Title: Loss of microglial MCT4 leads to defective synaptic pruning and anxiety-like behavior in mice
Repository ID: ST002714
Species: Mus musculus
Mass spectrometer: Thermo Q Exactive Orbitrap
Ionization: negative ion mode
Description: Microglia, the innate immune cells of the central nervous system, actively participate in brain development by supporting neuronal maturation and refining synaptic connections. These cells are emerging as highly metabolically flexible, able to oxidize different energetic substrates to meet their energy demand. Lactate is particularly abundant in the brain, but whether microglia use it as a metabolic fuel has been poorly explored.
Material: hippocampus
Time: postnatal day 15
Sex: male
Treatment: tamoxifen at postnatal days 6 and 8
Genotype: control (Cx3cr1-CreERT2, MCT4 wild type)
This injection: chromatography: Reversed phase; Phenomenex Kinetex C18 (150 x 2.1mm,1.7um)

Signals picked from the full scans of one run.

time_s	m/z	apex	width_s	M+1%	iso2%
38	221.029	8.7e4	2	-	-
38	266.088	7.2e4	1	-	-
38	155.045	4.8e4	1	-	-
38	515.055	9.4e4	1	-	-
38	432.087	8.4e4	2	-	-
38	471.069	7.6e4	1	-	-
38	346.074	6.6e4	2	-	-
38	307.114	3.4e4	2	-	-
38	509.050	2.2e4	2	-	-
39	346.998	1.0e5	2	-	-
39	282.119	8.7e4	2	-	-
39	121.990	7.2e4	2	-	-
39	640.069	6.1e4	1	-	-
39	284.098	5.8e4	2	-	-
39	316.116	5.0e4	2	-	-
39	254.087	4.5e4	2	-	-
39	292.058	4.5e4	2	-	-
39	339.062	4.2e4	2	-	-
39	243.038	4.1e4	2	-	-
39	205.921	3.6e4	2	-	-
39	99.044	2.4e4	3	-	-
39	286.080	2.3e4	2	-	-
39	250.020	9.9e4	1	-	-
39	521.033	9.0e4	1	-	-
39	81.951	8.0e4	2	-	-
39	128.006	6.3e4	2	-	-
39	381.109	6.2e4	2	-	-
39	91.028	5.8e4	6	-	-
39	429.956	5.5e4	2	-	-
39	112.984	5.0e4	3	-	-
39	272.999	4.7e4	2	-	-
39	80.963	4.1e4	2	-	-
39	247.082	3.3e4	1	-	-
39	280.103	3.2e4	2	-	-
39	448.043	2.9e4	2	-	-
39	96.008	2.4e4	5	-	-
39	84.044	2.2e4	2	-	-
39	159.028	2.1e4	2	-	-
39	119.034	1.0e5	2	-	-
39	146.058	9.5e4	2	-	-
39	220.118	9.3e4	1	-	-
39	410.126	8.9e4	1	-	-
39	72.007	5.5e4	5	-	-
39	299.102	4.2e4	1	-	-
39	281.996	4.1e4	2	-	-
39	206.102	3.2e4	1	-	-
39	141.018	2.3e4	2	-	-
39	84.027	2.1e4	5	-	-
39	105.044	1.5e4	10	-	-
40	174.087	1.0e5	3	-	-
40	146.081	8.6e4	1	-	-
40	285.112	8.1e4	1	-	-
40	298.113	3.9e4	3	-	-
40	478.067	2.5e4	2	-	-
40	334.081	2.4e4	1	-	-
40	904.369	1.0e5	1	-	-
40	189.087	9.0e4	1	-	-
40	523.269	8.0e4	1	-	-
40	276.131	8.0e4	1	-	-
40	89.036	7.8e4	1	-	-
40	466.123	7.4e4	2	-	-
40	407.200	7.2e4	1	-	-
40	166.028	6.3e4	1	-	-
40	484.122	6.1e4	2	-	-
40	149.044	5.9e4	2	-	-
40	424.093	5.2e4	2	-	-
40	165.033	5.0e4	1	-	-
40	97.026	3.8e4	1	-	-
40	370.146	3.5e4	1	-	-
40	609.137	3.4e4	1	-	-
40	161.893	2.6e4	1	-	-
40	65.013	2.5e4	8	-	-
40	313.128	2.3e4	2	-	-
40	171.076	2.1e4	1	-	-
40	621.246	1.6e4	1	-	-
40	228.038	9.6e4	2	-	-
40	137.034	7.9e4	2	-	-
40	288.051	3.8e4	2	-	-
40	212.064	2.9e4	3	-	-
40	341.108	2.9e4	3	-	-
40	195.050	1.4e4	3	-	-
41	163.060	4.4e4	2	-	-
41	198.049	3.5e4	2	-	-
41	274.035	2.7e4	2	-	-
41	166.038	2.3e4	2	-	-
41	402.150	1.7e4	1	-	-
41	158.892	1.5e4	6	-	-
41	305.068	1.4e4	4	-	-
41	342.567	8.4e4	1	-	-
41	165.039	7.7e4	4	-	-
41	223.081	4.4e4	2	-	-
41	222.097	3.5e4	1	-	-
41	293.024	3.4e4	3	-	-
41	228.030	3.3e4	3	-	-
41	254.033	2.6e4	3	-	-
41	299.078	2.4e4	2	-	-
41	97.003	2.0e4	2	-	-
41	214.014	1.7e4	4	-	-
41	133.032	1.3e4	4	-	-
41	293.063	1.3e4	4	-	-
41	168.077	1.8e4	2	-	-
42	131.070	1.0e5	1	-	-
42	523.157	1.0e5	1	-	-
42	112.011	8.8e4	2	-	-
42	337.088	8.8e4	1	-	-
42	268.070	8.7e4	1	-	-
42	417.078	8.2e4	1	-	-
42	128.070	7.9e4	1	-	-
42	374.131	7.4e4	1	-	-
42	223.045	6.8e4	2	-	-
42	127.002	6.8e4	2	-	-
42	175.024	6.8e4	2	-	-
42	334.045	5.6e4	1	-	-
42	319.078	5.3e4	1	-	-
42	298.023	5.1e4	2	-	-
42	245.077	4.8e4	1	-	-
42	391.571	4.8e4	1	-	-
42	187.108	4.7e4	2	-	-
42	420.125	4.0e4	1	-	-
42	401.057	3.6e4	1	-	-
42	68.997	3.6e4	1	-	-
42	391.032	3.3e4	1	-	-
42	413.142	3.1e4	1	-	-
42	209.066	3.0e4	4	-	-
42	373.147	2.8e4	1	-	-
42	496.119	2.8e4	1	-	-
42	186.113	2.8e4	1	-	-
42	308.955	2.7e4	3	-	-
42	346.089	2.4e4	1	-	-
42	336.105	2.0e4	2	-	-
42	94.028	1.4e4	4	-	-
42	303.012	1.4e4	2	-	-
42	303.083	1.0e5	2	-	-
42	289.067	1.0e5	1	-	-
42	290.945	9.6e4	4	-	-
42	314.028	9.5e4	2	-	-
42	251.040	8.9e4	1	-	-
42	208.985	8.9e4	2	-	-
42	177.039	8.4e4	2	-	-
42	101.059	8.2e4	3	-	-
42	254.015	8.2e4	3	-	-
42	332.038	7.8e4	2	-	-
42	288.083	5.3e4	1	-	-
42	414.070	4.7e4	1	-	-
42	157.086	4.5e4	2	-	-
42	326.060	4.4e4	2	-	-
42	303.050	4.2e4	1	-	-
42	408.092	4.2e4	1	-	-
42	272.934	4.0e4	2	-	-
42	320.005	3.7e4	2	-	-
42	289.055	3.7e4	3	-	-
42	163.024	3.6e4	1	-	-
42	279.039	3.3e4	1	-	-
42	341.039	3.3e4	2	-	-
42	156.894	3.1e4	5	-	-
42	171.101	3.1e4	3	-	-
42	338.074	3.0e4	1	-	-
42	255.012	3.0e4	4	-	-
42	348.060	2.9e4	2	-	-
42	210.982	2.7e4	2	-	-
42	150.038	2.6e4	1	-	-
42	100.932	2.4e4	3	-	-
42	67.017	2.3e4	1	-	-
42	369.007	2.3e4	2	-	-
42	168.989	2.0e4	4	-	-
42	302.099	2.0e4	2	-	-
42	320.062	2.0e4	4	-	-
42	451.049	2.0e4	2	-	-
42	201.024	1.9e4	7	-	-
42	160.060	1.8e4	2	-	-
42	164.894	1.7e4	7	-	-
42	158.938	1.5e4	3	-	-
42	245.006	1.5e4	2	-	-
42	185.154	1.5e4	5	-	-
42	155.070	1.4e4	2	-	-
42	199.000	1.3e4	4	-	-
42	181.965	1.3e4	2	-	-
42	405.048	1.3e4	2	-	-
42	287.008	1.2e4	5	-	-
42	199.169	9.3e3	4	-	-
42	162.102	9.2e3	3	-	-
42	241.011	9.3e4	2	-	-
42	130.943	3.6e4	3	-	-
42	243.966	3.6e4	5	-	-
42	194.945	2.8e4	3	-	-
42	236.004	1.8e4	4	-	-
42	154.974	1.6e4	4	-	-
42	241.059	1.6e4	5	-	-
42	539.066	1.4e4	2	-	-
42	256.991	1.1e4	2	-	-
42	272.089	6.7e3	2	-	-
43	134.046	6.5e4	3	-	-
43	95.979	3.1e4	6	-	-
43	237.988	2.4e4	3	-	-
43	354.061	1.8e4	4	-	-
43	299.098	1.5e4	3	-	-
43	171.005	1.4e4	4	-	-
43	96.965	1.1e4	4	-	-
43	161.099	8.5e4	5	-	-
43	136.890	8.3e4	3	-	-
43	186.019	4.4e4	3	-	-
43	76.968	3.4e4	4	-	-
43	270.003	2.7e4	4	-	-
43	174.946	2.6e4	3	-	-
43	135.893	2.5e4	3	-	-
43	221.957	2.5e4	5	-	-
43	196.894	2.5e4	2	-	-
43	176.935	2.1e4	3	-	-
43	194.937	2.0e4	2	-	-
43	193.962	1.9e4	4	-	-
43	197.974	1.9e4	4	-	-
43	220.959	1.6e4	5	-	-
43	138.979	1.5e4	5	-	-
43	190.987	1.3e4	2	-	-
43	322.044	1.3e4	2	-	-
43	255.987	1.3e4	2	-	-
43	137.890	9.2e3	2	-	-
43	182.058	8.7e3	2	-	-
43	222.955	7.8e3	2	-	-
44	188.971	8.8e4	4	-	-
44	118.965	5.3e4	3	-	-
44	104.985	5.2e4	2	-	-
44	108.995	5.0e4	4	-	-
44	146.960	4.0e4	3	-	-
44	194.905	4.0e4	3	-	-
44	146.996	3.8e4	3	-	-
44	172.957	3.4e4	4	-	-
44	189.007	3.3e4	3	-	-
44	177.967	3.1e4	6	-	-
44	152.926	2.8e4	2	-	-
44	168.948	2.5e4	2	-	-
44	174.954	2.2e4	4	-	-
44	192.964	1.5e4	2	-	-
44	154.946	1.2e4	2	-	-
44	118.931	1.1e4	2	-	-
44	187.009	9.5e3	3	-	-
44	152.043	8.1e4	4	-	-
44	157.012	6.3e4	4	-	-
44	167.043	4.8e4	3	-	-
44	156.942	2.9e4	2	-	-
44	176.043	2.6e4	2	-	-
44	154.011	1.6e4	2	-	-
44	161.992	1.6e4	2	-	-
44	202.047	1.3e4	2	-	-
44	259.970	1.1e4	2	-	-
45	204.912	1.0e5	2	-	-
45	168.027	6.7e4	3	-	-
45	134.972	6.6e4	2	-	-
45	131.081	5.7e4	10	-	-
45	163.999	4.0e4	5	-	-
45	164.977	3.9e4	2	-	-
45	115.000	3.7e4	2	-	-
45	185.090	3.4e4	2	-	-
45	118.950	3.3e4	2	-	-
45	200.954	3.2e4	2	-	-
45	71.010	2.9e4	2	-	-
45	207.998	2.5e4	2	-	-
45	222.014	2.3e4	4	-	-
45	369.021	2.3e4	3	-	-
45	136.961	2.3e4	2	-	-
45	214.939	1.8e4	2	-	-
45	152.977	9.9e4	2	-	-
45	176.983	9.0e4	3	-	-
45	162.967	8.0e4	2	-	-
45	220.944	7.2e4	2	-	-
45	116.958	7.1e4	2	-	-
45	180.951	5.1e4	2	-	-
45	178.972	5.0e4	4	-	-
45	164.956	4.8e4	2	-	-
45	160.948	4.4e4	2	-	-
45	222.902	3.9e4	2	-	-
45	191.994	2.2e4	2	-	-
46	246.981	8.1e4	3	-	-
46	264.913	6.9e4	3	-	-
46	330.942	6.7e4	2	-	-
46	316.927	5.0e4	2	-	-
46	288.932	4.8e4	3	-	-
46	250.897	4.5e4	2	-	-
46	332.901	4.2e4	2	-	-
46	168.951	3.8e4	2	-	-
46	234.981	3.8e4	3	-	-
46	314.968	3.8e4	2	-	-
46	300.953	2.9e4	2	-	-
46	398.930	2.6e4	2	-	-
46	316.985	2.6e4	2	-	-
46	302.947	2.3e4	3	-	-
46	206.010	1.9e4	7	-	-
46	236.917	1.7e4	2	-	-
46	116.971	1.5e4	5	-	-
46	284.916	1.4e4	2	-	-
46	112.039	8.1e3	3	-	-
46	248.996	8.8e4	3	-	-
46	182.967	8.1e4	3	-	-
46	346.916	7.5e4	2	-	-
46	278.929	7.2e4	6	-	-
46	344.958	6.3e4	2	-	-
46	348.932	5.9e4	3	-	-
46	360.932	5.7e4	5	-	-
46	331.000	5.4e4	2	-	-
46	332.958	5.2e4	2	-	-
46	428.919	5.0e4	2	-	-
46	345.015	4.4e4	3	-	-
46	414.904	4.2e4	2	-	-
46	250.955	4.2e4	3	-	-
46	412.945	4.1e4	2	-	-
46	262.976	3.8e4	2	-	-
46	496.906	3.4e4	2	-	-
46	328.984	3.3e4	2	-	-
46	426.961	3.2e4	2	-	-
46	512.880	2.9e4	2	-	-
46	299.006	2.9e4	8	-	-
46	414.961	2.6e4	2	-	-
46	334.916	2.3e4	2	-	-
46	494.948	2.2e4	2	-	-
46	580.868	2.1e4	2	-	-
46	578.910	1.9e4	2	-	-
46	344.979	1.6e4	2	-	-
46	123.979	1.6e4	2	-	-
46	348.875	1.5e4	2	-	-
46	198.981	1.0e4	4	-	-
47	264.971	1.0e5	5	-	-
47	263.012	9.3e4	3	-	-
47	142.995	9.1e4	5	-	-
47	428.976	4.7e4	2	-	-
47	430.935	4.0e4	3	-	-
47	526.896	3.7e4	4	-	-
47	442.992	3.5e4	3	-	-
47	510.922	3.5e4	2	-	-
47	229.059	3.3e4	7	-	-
47	606.941	1.9e4	2	-	-
47	508.964	1.6e4	2	-	-
47	298.931	1.2e4	3	-	-
47	373.010	9.7e4	3	-	-
47	470.987	9.7e4	3	-	-
47	444.950	7.3e4	4	-	-
47	554.949	5.1e4	3	-	-
47	358.994	5.1e4	3	-	-
47	456.971	4.7e4	3	-	-
47	442.935	4.2e4	3	-	-
47	608.899	4.1e4	3	-	-
47	540.912	4.0e4	4	-	-
47	360.953	3.7e4	4	-	-
47	458.929	3.4e4	4	-	-
47	652.925	3.1e4	3	-	-
47	594.883	3.0e4	2	-	-
47	610.857	3.0e4	4	-	-
47	444.893	2.9e4	5	-	-
47	592.925	2.8e4	2	-	-
47	556.943	2.7e4	3	-	-
47	127.995	2.7e4	4	-	-
47	692.860	2.6e4	3	-	-
47	524.938	2.5e4	3	-	-
47	458.910	2.5e4	4	-	-
47	526.953	2.5e4	3	-	-
47	542.928	2.4e4	3	-	-
47	690.901	2.3e4	2	-	-
47	469.029	2.3e4	2	-	-
47	538.974	2.2e4	2	-	-
47	788.878	2.2e4	2	-	-
47	116.977	2.1e4	7	-	-
47	171.026	2.0e4	3	-	-
47	476.937	1.9e4	2	-	-
47	540.969	1.9e4	2	-	-
47	442.956	1.8e4	2	-	-
47	113.992	1.8e4	4	-	-
47	540.933	1.8e4	2	-	-
47	528.912	1.6e4	3	-	-
47	240.973	1.3e4	6	-	-
47	221.984	1.1e4	3	-	-
47	485.003	9.3e4	2	16	-
47	474.940	7.9e4	3	-	-
47	458.966	7.1e4	4	-	-
47	568.964	6.8e4	3	16	-
47	472.945	6.7e4	3	-	-
47	582.980	5.7e4	3	-	-
47	570.922	5.7e4	3	-	-
47	243.075	5.0e4	4	-	-
47	666.941	4.6e4	3	-	-
47	624.873	4.1e4	3	-	-
47	622.914	3.3e4	2	-	-
47	638.888	3.0e4	2	-	-
47	650.967	3.0e4	2	-	-
47	572.918	2.9e4	2	-	-
47	556.885	2.9e4	4	-	-
47	552.990	2.7e4	2	-	-
47	668.899	2.7e4	3	-	-
47	567.005	2.7e4	2	-	-
47	706.875	2.6e4	3	-	-
47	664.983	2.6e4	2	-	-
47	780.892	2.4e4	2	-	-
47	556.907	2.3e4	3	-	-
47	455.013	2.1e4	3	-	-
47	159.991	2.1e4	4	-	-
47	720.890	2.1e4	2	-	-
47	748.944	2.0e4	2	-	-
47	225.981	1.9e4	4	-	-
47	804.852	1.9e4	2	-	-
47	82.002	1.9e4	3	-	-
47	790.836	1.6e4	2	-	-
47	704.916	1.5e4	2	-	-
